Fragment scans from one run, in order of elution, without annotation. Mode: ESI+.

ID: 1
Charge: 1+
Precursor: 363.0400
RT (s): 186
| Product m/z | RelativeIntensity |
| :--- | :--- |
| 353.0593 | 999 |
| 363.0435 | 499 |
| 335.0480 | 295 |
| 208.0393 | 200 |
| 226.0500 | 115 |
| 317.0360 | 86 |
| 180.0444 | 78 |
| 198.0546 | 51 |
| 84.9598 | 46 |
| 271.0870 | 42 |
END

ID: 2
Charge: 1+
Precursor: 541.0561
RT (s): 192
| Product m/z | RelativeIntensity |
| :--- | :--- |
| 156.0113 | 999 |
| 271.0315 | 627 |
| 108.0443 | 185 |
| 92.0494 | 100 |
| 116.0276 | 37 |
END

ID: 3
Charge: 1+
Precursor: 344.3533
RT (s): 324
| Product m/z | RelativeIntensity |
| :--- | :--- |
| 344.3529 | 999 |
| 298.1073 | 176 |
| 316.1180 | 141 |
| 85.1015 | 36 |
| 127.0469 | 31 |
END

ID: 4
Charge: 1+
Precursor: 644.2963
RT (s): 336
| Product m/z | RelativeIntensity |
| :--- | :--- |
| 268.0967 | 999 |
| 286.1071 | 688 |
| 314.1383 | 390 |
END

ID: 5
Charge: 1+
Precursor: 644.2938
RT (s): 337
| Product m/z | RelativeIntensity |
| :--- | :--- |
| 268.0967 | 999 |
| 286.1071 | 659 |
| 314.1383 | 349 |
END

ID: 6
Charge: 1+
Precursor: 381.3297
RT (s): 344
| Product m/z | RelativeIntensity |
| :--- | :--- |
| 381.3300 | 999 |
| 145.0429 | 184 |
| 129.0479 | 134 |
| 363.3194 | 66 |
| 365.2991 | 35 |
| 131.0272 | 20 |
| 147.0222 | 19 |
| 347.2884 | 19 |
| 113.0166 | 15 |
| 95.0158 | 7 |
END

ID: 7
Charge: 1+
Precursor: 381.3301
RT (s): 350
| Product m/z | RelativeIntensity |
| :--- | :--- |
| 381.3301 | 999 |
| 145.0430 | 189 |
| 129.0480 | 132 |
| 363.3193 | 77 |
| 365.2998 | 37 |
| 131.0274 | 28 |
| 347.2889 | 24 |
| 113.0164 | 19 |
| 147.0221 | 13 |
| 95.0160 | 7 |
END

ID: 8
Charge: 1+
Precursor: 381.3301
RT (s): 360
| Product m/z | RelativeIntensity |
| :--- | :--- |
| 381.3301 | 999 |
| 145.0431 | 185 |
| 129.0480 | 134 |
| 363.3198 | 87 |
| 365.2990 | 47 |
| 131.0274 | 17 |
| 347.2887 | 14 |
| 250.2500 | 10 |
| 258.2980 | 9 |
| 366.9847 | 9 |
END

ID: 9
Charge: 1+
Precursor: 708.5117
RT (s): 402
| Product m/z | RelativeIntensity |
| :--- | :--- |
| 495.2666 | 999 |
| 607.3915 | 682 |
| 551.3294 | 510 |
| 439.2036 | 468 |
| 663.4570 | 360 |
| 383.1413 | 270 |
| 327.0789 | 82 |
| 496.2704 | 35 |
| 552.3333 | 33 |
| 497.2749 | 33 |
END

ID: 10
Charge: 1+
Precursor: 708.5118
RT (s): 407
| Product m/z | RelativeIntensity |
| :--- | :--- |
| 495.2664 | 999 |
| 607.3924 | 552 |
| 551.3284 | 526 |
| 439.2038 | 449 |
| 663.4553 | 368 |
| 383.1415 | 248 |
| 327.0779 | 83 |
| 497.2716 | 55 |
| 609.3962 | 54 |
| 496.2706 | 47 |
END

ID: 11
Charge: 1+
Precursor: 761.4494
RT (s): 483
| Product m/z | RelativeIntensity |
| :--- | :--- |
| 535.4333 | 999 |
| 325.2355 | 204 |
| 158.9646 | 134 |
| 226.9518 | 130 |
| 216.9232 | 117 |
| 80.9479 | 105 |
| 761.4534 | 98 |
| 551.2521 | 92 |
| 90.9767 | 90 |
| 575.1328 | 26 |
END

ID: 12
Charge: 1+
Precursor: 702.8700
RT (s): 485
| Product m/z | RelativeIntensity |
| :--- | :--- |
| 226.9516 | 999 |
| 158.9639 | 324 |
| 90.9766 | 271 |
| 362.9260 | 226 |
| 216.9229 | 34 |
| 294.9403 | 33 |
| 430.9112 | 26 |
END

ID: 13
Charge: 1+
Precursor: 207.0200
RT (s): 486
| Product m/z | RelativeIntensity |
| :--- | :--- |
| 115.9641 | 999 |
| 133.9746 | 403 |
| 184.0016 | 137 |
| 156.9907 | 75 |
| 116.9719 | 66 |
| 165.9911 | 65 |
END

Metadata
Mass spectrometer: Q Exactive
Study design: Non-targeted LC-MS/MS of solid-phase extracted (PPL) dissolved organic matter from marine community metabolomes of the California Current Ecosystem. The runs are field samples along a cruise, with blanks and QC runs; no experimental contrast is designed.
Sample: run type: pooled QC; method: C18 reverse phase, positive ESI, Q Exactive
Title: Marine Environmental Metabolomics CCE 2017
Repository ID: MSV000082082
